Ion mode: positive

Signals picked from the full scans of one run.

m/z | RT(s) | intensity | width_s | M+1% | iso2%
158.965 | 33 | 8.8e1 | 11 | - | -
158.965 | 38 | 8.1e1 | 4 | - | -
158.962 | 38 | 7.9e1 | 6 | - | -
130.971 | 39 | 5.5e1 | 8 | - | -
110.006 | 42 | 7.4e2 | 4 | - | -
112.973 | 42 | 1.3e2 | 5 | - | -
224.986 | 42 | 1.3e2 | 4 | - | -
413.863 | 42 | 1.2e2 | 4 | - | -
640.845 | 42 | 1.2e2 | 3 | - | -
128.025 | 42 | 1.2e2 | 4 | - | -
639.845 | 42 | 9.3e1 | 3 | - | -
638.839 | 42 | 9.0e1 | 4 | - | -
268.943 | 42 | 8.9e1 | 5 | - | -
671.791 | 42 | 8.8e1 | 3 | - | -
255.938 | 42 | 8.2e1 | 4 | - | -
223.985 | 43 | 3.6e2 | 4 | - | -
111.014 | 43 | 2.8e2 | 4 | - | -
112.011 | 43 | 2.8e2 | 4 | - | -
182.962 | 43 | 2.6e2 | 4 | - | -
114.993 | 43 | 1.3e2 | 4 | - | -
225.982 | 43 | 1.3e2 | 4 | - | -
183.965 | 43 | 1.1e2 | 4 | - | -
382.915 | 43 | 9.6e1 | 4 | - | -
672.779 | 43 | 7.6e1 | 3 | - | -
270.942 | 43 | 5.8e1 | 3 | - | -
200.972 | 43 | 2.2e2 | 4 | - | -
151.040 | 43 | 1.2e2 | 4 | - | -
214.912 | 43 | 9.8e1 | 4 | - | -
231.924 | 43 | 9.8e1 | 4 | - | -
669.798 | 43 | 8.3e1 | 5 | - | -
140.964 | 44 | 3.2e2 | 5 | - | -
320.856 | 45 | 5.0e2 | 2 | - | -
526.727 | 46 | 4.5e2 | 3 | - | -
442.772 | 46 | 2.9e2 | 3 | - | -
694.634 | 46 | 1.4e2 | 3 | - | -
946.490 | 46 | 1.3e2 | 3 | - | -
510.757 | 46 | 9.2e1 | 3 | - | -
274.868 | 47 | 2.8e2 | 4 | - | -
528.724 | 47 | 2.1e2 | 3 | - | -
1126.349 | 47 | 7.8e1 | 3 | - | -
1282.294 | 47 | 5.4e1 | 3 | - | -
290.835 | 47 | 2.8e3 | 3 | - | -
542.696 | 47 | 1.3e3 | 4 | 8 | 57
208.882 | 47 | 5.7e2 | 3 | - | -
632.610 | 47 | 3.5e2 | 3 | - | -
800.513 | 47 | 2.2e2 | 2 | - | -
794.556 | 47 | 2.1e2 | 3 | - | -
626.654 | 47 | 2.0e2 | 3 | - | -
374.793 | 47 | 1.9e2 | 3 | - | -
700.595 | 47 | 1.5e2 | 2 | - | -
628.652 | 47 | 1.5e2 | 2 | - | -
886.470 | 47 | 1.5e2 | 3 | - | -
1046.404 | 47 | 1.4e2 | 2 | - | -
616.638 | 47 | 1.3e2 | 2 | - | -
294.837 | 47 | 1.2e2 | 3 | - | -
1122.364 | 47 | 1.1e2 | 2 | - | -
1138.329 | 47 | 1.0e2 | 3 | - | -
1036.407 | 47 | 9.3e1 | 2 | - | -
1120.355 | 47 | 9.3e1 | 2 | - | -
1206.312 | 47 | 9.1e1 | 2 | - | -
207.889 | 47 | 8.9e1 | 3 | - | -
448.732 | 47 | 7.9e1 | 4 | - | -
1290.256 | 47 | 7.3e1 | 2 | - | -
1202.340 | 47 | 6.2e1 | 3 | - | -
1288.282 | 47 | 6.2e1 | 3 | - | -
292.837 | 48 | 1.0e3 | 3 | - | -
122.926 | 48 | 1.0e3 | 4 | - | -
458.745 | 48 | 1.0e3 | 3 | - | -
460.742 | 48 | 4.8e2 | 3 | - | -
124.928 | 48 | 2.1e2 | 3 | - | -
376.793 | 48 | 8.1e1 | 3 | - | -
1374.225 | 48 | 6.9e1 | 2 | - | -
534.685 | 48 | 9.2e1 | 2 | - | -
212.845 | 49 | 4.9e2 | 2 | - | -
112.901 | 49 | 2.3e2 | 2 | - | -
214.843 | 49 | 1.1e2 | 3 | - | -
184.073 | 50 | 2.0e2 | 2 | - | -
147.079 | 50 | 1.8e2 | 5 | - | -
134.051 | 50 | 5.9e1 | 4 | - | -
258.103 | 51 | 1.7e2 | 3 | - | -
148.060 | 51 | 4.9e2 | 3 | - | -
130.052 | 51 | 3.8e2 | 4 | - | -
102.061 | 51 | 9.7e1 | 3 | - | -
149.067 | 51 | 5.3e1 | 2 | - | -
104.111 | 52 | 2.5e2 | 4 | - | -
219.025 | 52 | 1.5e2 | 6 | - | -
215.018 | 53 | 9.5e1 | 4 | - | -
455.092 | 53 | 5.8e2 | 2 | - | -
138.057 | 54 | 3.1e2 | 3 | - | -
293.056 | 54 | 4.0e2 | 3 | - | -
116.073 | 55 | 3.1e2 | 2 | - | -
263.011 | 55 | 3.1e2 | 7 | - | -
148.063 | 56 | 1.7e2 | 6 | - | -
543.098 | 56 | 7.9e2 | 3 | 20 | -
383.060 | 56 | 7.4e2 | 4 | - | -
325.098 | 56 | 4.0e2 | 3 | - | -
335.051 | 56 | 3.8e2 | 3 | - | -
365.090 | 56 | 3.6e2 | 4 | 20 | -
723.143 | 56 | 3.4e2 | 3 | 27 | -
127.042 | 56 | 2.3e2 | 3 | - | -
343.110 | 56 | 2.0e2 | 3 | - | -
490.151 | 56 | 1.6e2 | 3 | - | -
145.052 | 56 | 1.5e2 | 3 | - | -
279.042 | 56 | 8.6e1 | 3 | - | -
541.110 | 56 | 8.3e1 | 4 | - | -
147.075 | 56 | 7.8e1 | 5 | - | -
348.055 | 57 | 8.5e2 | 3 | - | -
276.114 | 57 | 2.3e2 | 3 | - | -
738.103 | 57 | 1.9e2 | 3 | 55 | 17
514.102 | 57 | 1.0e2 | 3 | - | -
783.153 | 57 | 9.5e1 | 3 | - | -
163.062 | 57 | 7.2e1 | 3 | - | -
364.050 | 57 | 6.8e1 | 3 | - | -
136.067 | 57 | 5.3e1 | 3 | - | -
396.018 | 57 | 9.8e1 | 6 | 40 | -
275.985 | 57 | 6.2e1 | 9 | - | -
837.070 | 58 | 7.5e1 | 5 | - | -
776.057 | 58 | 5.9e1 | 3 | - | -
516.975 | 58 | 1.0e2 | 5 | - | -
859.066 | 59 | 5.5e1 | 4 | - | -
118.091 | 61 | 9.2e1 | 3 | - | -
277.966 | 66 | 7.2e1 | 4 | - | -
118.091 | 77 | 1.0e2 | 4 | - | -
349.057 | 78 | 1.2e2 | 3 | - | -
146.095 | 78 | 5.9e1 | 2 | - | -
364.050 | 78 | 6.8e1 | 4 | - | -
141.963 | 79 | 5.4e1 | 18 | - | -
185.008 | 80 | 5.8e1 | 8 | - | -
242.985 | 81 | 7.5e1 | 4 | - | -
242.989 | 81 | 5.9e1 | 9 | - | -
150.063 | 86 | 1.0e2 | 6 | - | -
133.036 | 86 | 7.8e1 | 5 | - | -
242.986 | 89 | 1.6e2 | 4 | - | -
449.953 | 89 | 8.9e1 | 2 | - | -
125.028 | 89 | 7.4e1 | 3 | - | -
462.954 | 89 | 7.3e1 | 2 | - | -
113.029 | 89 | 5.6e1 | 5 | - | -
141.022 | 89 | 5.6e1 | 3 | - | -
169.015 | 89 | 1.8e2 | 4 | - | -
337.077 | 90 | 2.2e2 | 3 | 24 | -
438.959 | 90 | 1.9e2 | 3 | - | -
139.006 | 90 | 1.6e2 | 5 | - | -
409.003 | 90 | 7.4e1 | 4 | - | -
440.967 | 90 | 6.5e1 | 3 | - | -
322.076 | 90 | 5.3e1 | 5 | - | -
393.966 | 90 | 2.6e2 | 4 | 22 | -
437.954 | 90 | 2.1e2 | 4 | - | -
129.022 | 90 | 1.8e2 | 4 | - | -
111.013 | 90 | 6.2e1 | 4 | 7 | -
157.012 | 90 | 5.1e1 | 3 | - | -
229.152 | 91 | 6.2e1 | 4 | - | -
165.055 | 102 | 2.2e2 | 9 | 12 | -
123.048 | 102 | 2.2e2 | 9 | 12 | -
158.965 | 106 | 5.8e1 | 6 | - | -
322.073 | 108 | 1.5e2 | 8 | 22 | -
141.963 | 108 | 7.7e1 | 22 | - | -
330.049 | 109 | 6.6e1 | 5 | - | -
332.122 | 110 | 1.3e2 | 3 | - | -
113.040 | 111 | 8.3e1 | 2 | - | -
182.079 | 113 | 5.0e2 | 3 | 15 | -
165.054 | 113 | 3.2e2 | 3 | - | -
136.079 | 113 | 1.8e2 | 2 | 10 | -
123.049 | 113 | 7.3e1 | 3 | - | -
147.047 | 113 | 7.1e1 | 3 | - | -
307.068 | 113 | 3.8e2 | 3 | 27 | -
613.117 | 113 | 2.4e2 | 3 | 30 | -
101.028 | 113 | 1.3e2 | 4 | 12 | -
307.574 | 113 | 1.1e2 | 3 | - | -
289.964 | 113 | 9.2e1 | 3 | - | -
355.061 | 113 | 7.0e1 | 4 | - | -
152.059 | 113 | 5.7e1 | 3 | - | -
113.970 | 115 | 5.4e1 | 16 | - | -
269.101 | 119 | 3.0e2 | 3 | - | -
136.065 | 119 | 2.4e2 | 3 | - | -
152.056 | 122 | 8.6e1 | 3 | - | -
132.103 | 123 | 4.9e2 | 3 | - | -
133.109 | 123 | 6.2e1 | 2 | - | -
346.103 | 127 | 7.6e1 | 2 | - | -
229.152 | 130 | 8.4e1 | 5 | - | -
130.971 | 141 | 6.0e1 | 22 | - | -
349.980 | 151 | 1.3e2 | 2 | - | -
167.089 | 153 | 1.1e2 | 4 | - | -
121.087 | 153 | 8.4e1 | 3 | - | -
130.973 | 158 | 6.1e1 | 15 | - | -
219.133 | 164 | 1.1e2 | 3 | - | -
404.134 | 167 | 7.8e1 | 3 | - | -
219.048 | 167 | 6.9e1 | 2 | - | -
158.964 | 169 | 1.2e2 | 89 | - | -
203.139 | 171 | 5.2e1 | 3 | - | -
474.148 | 176 | 3.3e2 | 3 | 29 | -
130.971 | 181 | 6.0e1 | 30 | - | -
130.970 | 182 | 6.1e1 | 6 | - | -
298.089 | 183 | 9.2e1 | 4 | - | -
501.098 | 183 | 7.1e1 | 3 | - | -
448.172 | 189 | 3.7e2 | 3 | - | -
188.068 | 192 | 5.0e2 | 3 | 18 | -
561.209 | 196 | 1.3e2 | 5 | 38 | -
231.166 | 201 | 1.2e2 | 3 | - | -
130.970 | 202 | 5.6e1 | 14 | - | -
128.958 | 204 | 5.5e1 | 10 | - | -
130.971 | 208 | 7.0e1 | 9 | - | -
581.113 | 216 | 9.7e2 | 3 | 33 | 7
693.024 | 216 | 1.0e2 | 4 | - | -
438.174 | 218 | 6.9e1 | 4 | - | -
158.964 | 222 | 1.1e2 | 25 | 10 | -
681.022 | 227 | 5.8e1 | 3 | - | -
595.116 | 227 | 7.2e1 | 3 | - | -
680.019 | 227 | 6.8e1 | 4 | - | -
582.116 | 228 | 2.6e3 | 3 | 35 | 8
580.107 | 228 | 1.7e2 | 3 | - | -
613.103 | 228 | 1.5e2 | 4 | - | -
563.101 | 228 | 1.3e2 | 3 | - | -
1161.195 | 228 | 1.1e2 | 2 | - | -
1215.120 | 228 | 9.4e1 | 2 | - | -
603.096 | 228 | 8.1e1 | 3 | - | -
634.022 | 228 | 7.3e1 | 4 | - | -
607.563 | 228 | 5.8e1 | 3 | - | -
408.162 | 231 | 9.6e1 | 3 | - | -
130.969 | 232 | 5.4e1 | 4 | - | -
565.118 | 233 | 1.1e3 | 3 | 28 | 7
723.040 | 234 | 9.9e1 | 2 | - | -
233.081 | 234 | 6.8e1 | 2 | - | -
612.126 | 235 | 2.4e3 | 3 | 32 | -
449.086 | 235 | 1.8e2 | 3 | - | -
1275.121 | 235 | 8.2e1 | 2 | - | -
633.097 | 235 | 6.9e1 | 4 | - | -
610.113 | 236 | 1.5e2 | 3 | - | -
727.157 | 238 | 1.0e2 | 3 | - | -
652.769 | 242 | 5.3e1 | 3 | - | -
1182.122 | 243 | 1.4e2 | 3 | 110 | -
618.025 | 243 | 9.8e1 | 3 | - | -
664.034 | 243 | 6.9e1 | 4 | - | -
566.123 | 244 | 3.8e3 | 4 | 30 | 6
547.112 | 244 | 3.6e2 | 3 | - | -
1129.212 | 244 | 1.9e2 | 2 | 56 | -
587.101 | 244 | 1.0e2 | 4 | - | -
619.033 | 244 | 7.8e1 | 3 | - | -
568.777 | 244 | 6.3e1 | 4 | - | -
1747.208 | 244 | 5.7e1 | 3 | - | -
956.058 | 245 | 9.6e1 | 3 | - | -
339.047 | 245 | 1.7e3 | 2 | - | -
340.059 | 245 | 5.0e2 | 3 | 19 | -
437.964 | 245 | 9.7e1 | 3 | - | -
449.081 | 247 | 1.4e3 | 3 | 25 | 7
448.079 | 247 | 6.7e1 | 4 | - | -
595.126 | 253 | 1.3e3 | 3 | - | -
597.136 | 253 | 1.2e2 | 2 | - | -
236.176 | 256 | 3.3e2 | 3 | - | -
617.111 | 257 | 9.4e1 | 4 | - | -
596.133 | 257 | 2.4e3 | 3 | 30 | -
433.092 | 257 | 2.3e2 | 3 | - | -
648.034 | 257 | 2.0e2 | 4 | - | -
649.040 | 257 | 1.8e2 | 3 | - | -
1242.133 | 257 | 9.7e1 | 2 | 103 | -
434.102 | 257 | 5.3e1 | 4 | - | -
480.197 | 261 | 3.3e2 | 4 | 29 | -
757.144 | 263 | 2.4e3 | 3 | 39 | -
787.153 | 265 | 3.3e3 | 3 | 40 | 13
463.098 | 265 | 1.3e2 | 3 | 23 | -
626.140 | 265 | 2.4e3 | 3 | 31 | -
482.211 | 265 | 2.9e2 | 3 | 28 | -
678.043 | 265 | 1.7e2 | 4 | - | -
819.143 | 265 | 6.0e1 | 4 | - | -
647.111 | 266 | 8.0e1 | 4 | - | -
1302.139 | 266 | 6.7e1 | 3 | - | -
480.197 | 268 | 2.9e2 | 4 | - | -
483.216 | 270 | 6.2e1 | 3 | - | -
128.956 | 270 | 5.3e1 | 75 | - | -
683.099 | 271 | 5.7e2 | 3 | 31 | -
595.128 | 271 | 1.2e2 | 5 | 32 | -
433.092 | 273 | 2.1e2 | 4 | 23 | -
113.970 | 274 | 6.9e1 | 37 | - | -
130.971 | 277 | 6.2e1 | 68 | - | -
347.158 | 278 | 5.3e1 | 4 | - | -
339.057 | 279 | 2.0e2 | 4 | - | -
503.162 | 279 | 4.8e2 | 3 | 29 | -
311.117 | 279 | 1.7e2 | 3 | - | -
341.123 | 279 | 1.2e2 | 2 | - | -
358.129 | 279 | 9.9e1 | 4 | - | -
757.142 | 280 | 1.3e2 | 2 | - | -
520.167 | 280 | 1.2e2 | 4 | - | -
787.159 | 281 | 8.1e1 | 4 | 47 | -
463.100 | 283 | 1.9e2 | 3 | 25 | -
449.087 | 284 | 1.4e2 | 4 | 19 | -
339.061 | 285 | 9.7e1 | 4 | - | -
113.968 | 288 | 5.9e1 | 10 | - | -
801.165 | 291 | 6.0e3 | 3 | 36 | 12
855.076 | 291 | 8.8e1 | 4 | - | -
741.150 | 292 | 1.7e3 | 3 | 39 | 13
493.106 | 292 | 5.5e2 | 4 | - | -
177.055 | 292 | 9.3e1 | 4 | - | -
771.156 | 292 | 6.1e3 | 4 | 37 | 12
331.066 | 292 | 5.2e2 | 3 | 20 | -
825.070 | 292 | 9.3e1 | 4 | - | -
793.137 | 293 | 6.2e1 | 4 | - | -
655.143 | 294 | 2.8e2 | 3 | 39 | -
128.955 | 295 | 5.2e1 | 4 | - | -
515.131 | 297 | 1.1e2 | 4 | 21 | -
639.151 | 302 | 6.7e2 | 3 | 26 | 9
640.151 | 302 | 2.5e2 | 4 | 24 | -
609.148 | 303 | 6.1e1 | 3 | - | -
577.117 | 306 | 1.6e2 | 3 | - | -
625.134 | 307 | 2.4e2 | 3 | 26 | -
317.023 | 307 | 5.9e1 | 4 | 19 | -
741.152 | 307 | 1.7e2 | 3 | - | -
130.973 | 308 | 6.2e1 | 5 | - | -
801.161 | 309 | 9.1e1 | 5 | 52 | -
771.160 | 310 | 2.1e2 | 4 | 43 | 16
128.956 | 310 | 6.1e1 | 29 | - | -
353.071 | 314 | 2.2e2 | 4 | - | -
859.129 | 316 | 3.8e2 | 3 | 52 | -
130.970 | 316 | 6.9e1 | 14 | - | -
829.126 | 317 | 5.4e1 | 5 | - | -
493.097 | 318 | 3.4e3 | 3 | 35 | -
985.187 | 318 | 4.6e2 | 3 | 47 | -
495.114 | 318 | 3.0e2 | 3 | - | -
1038.091 | 318 | 1.0e2 | 5 | - | -
492.103 | 318 | 6.9e1 | 4 | - | -
592.022 | 318 | 5.6e1 | 4 | - | -
331.070 | 318 | 6.8e1 | 2 | - | -
1039.108 | 318 | 6.6e1 | 3 | - | -
463.104 | 319 | 1.7e2 | 4 | - | -
130.973 | 326 | 5.6e1 | 3 | - | -
831.175 | 330 | 1.7e2 | 3 | - | -
130.970 | 330 | 7.5e1 | 37 | - | -
493.106 | 331 | 3.6e2 | 4 | 29 | -
745.153 | 331 | 8.5e1 | 3 | - | -
689.161 | 332 | 3.8e2 | 3 | 39 | -
719.167 | 332 | 3.0e2 | 3 | 39 | 13
754.207 | 332 | 6.2e1 | 3 | - | -
141.962 | 332 | 5.3e1 | 11 | - | -
128.957 | 337 | 6.4e1 | 23 | - | -
719.168 | 338 | 6.5e1 | 4 | - | -
801.165 | 340 | 2.3e2 | 3 | 45 | -
113.969 | 340 | 6.8e1 | 95 | - | -
689.159 | 343 | 4.0e2 | 4 | - | -
411.017 | 346 | 2.4e2 | 4 | - | -
579.099 | 349 | 8.9e1 | 3 | - | -
130.972 | 349 | 6.0e1 | 8 | - | -
557.132 | 350 | 1.0e2 | 3 | 24 | -
699.151 | 363 | 6.2e1 | 3 | - | -
689.163 | 367 | 1.1e2 | 6 | - | -
128.955 | 368 | 5.5e1 | 19 | - | -
111.024 | 377 | 6.2e1 | 64 | - | -
689.165 | 378 | 5.3e1 | 5 | - | -
128.958 | 380 | 6.1e1 | 11 | - | -
796.203 | 384 | 8.1e1 | 6 | - | -
761.173 | 385 | 3.9e2 | 5 | 41 | 13
557.131 | 385 | 1.9e2 | 3 | 27 | -
801.165 | 385 | 5.3e1 | 5 | - | -
130.973 | 393 | 6.4e1 | 11 | - | -
158.963 | 406 | 1.5e2 | 375 | - | -
130.970 | 410 | 6.8e1 | 67 | - | -
141.964 | 410 | 5.3e1 | 24 | - | -
186.960 | 412 | 5.1e1 | 5 | - | -
113.969 | 413 | 7.7e1 | 174 | - | -
128.955 | 419 | 6.5e1 | 46 | - | -
186.956 | 422 | 5.2e1 | 22 | - | -
331.067 | 425 | 5.4e2 | 5 | 21 | -
527.125 | 428 | 2.3e2 | 5 | - | -
266.055 | 428 | 5.5e1 | 6 | - | -
195.137 | 430 | 1.4e2 | 6 | 16 | -
364.117 | 430 | 1.3e2 | 6 | - | -
275.191 | 431 | 4.8e2 | 6 | - | -
293.201 | 431 | 3.0e2 | 4 | - | -
351.199 | 431 | 2.9e2 | 5 | 23 | -
710.323 | 431 | 2.0e2 | 3 | - | -
711.323 | 431 | 1.5e2 | 3 | 24 | 39
149.133 | 431 | 6.0e1 | 3 | - | -
294.209 | 431 | 6.0e1 | 3 | - | -
276.198 | 431 | 1.0e2 | 3 | - | -
527.124 | 439 | 1.6e2 | 6 | - | -
130.970 | 441 | 7.4e1 | 29 | - | -
128.957 | 443 | 6.3e1 | 28 | - | -
128.955 | 448 | 6.3e1 | 36 | - | -
715.350 | 453 | 5.4e1 | 2 | - | -
366.131 | 457 | 7.0e1 | 7 | 27 | -
353.215 | 457 | 2.8e2 | 5 | 25 | -
295.216 | 457 | 2.7e2 | 6 | - | -
277.208 | 457 | 2.1e2 | 7 | - | -
714.351 | 457 | 2.0e2 | 5 | 70 | 24
195.136 | 457 | 1.7e2 | 7 | 14 | -
307.077 | 457 | 8.7e1 | 7 | - | -
717.360 | 457 | 8.3e1 | 4 | 31 | -
385.152 | 457 | 7.4e1 | 6 | - | -
266.052 | 458 | 7.5e1 | 7 | - | -
149.135 | 458 | 6.8e1 | 6 | - | -
482.212 | 463 | 1.3e2 | 5 | - | -
279.086 | 463 | 8.9e1 | 7 | - | -
197.154 | 463 | 7.6e1 | 7 | - | -
483.213 | 463 | 7.4e1 | 4 | - | -
179.142 | 463 | 2.6e2 | 7 | 16 | -
161.133 | 463 | 2.1e2 | 6 | 17 | -
271.080 | 463 | 5.9e1 | 2 | - | -
238.061 | 464 | 8.2e1 | 8 | - | -
130.971 | 473 | 7.5e1 | 59 | - | -
549.276 | 478 | 9.3e1 | 6 | - | -
128.954 | 489 | 6.2e1 | 5 | - | -
228.194 | 499 | 5.7e1 | 13 | - | -
186.958 | 504 | 5.6e1 | 30 | - | -
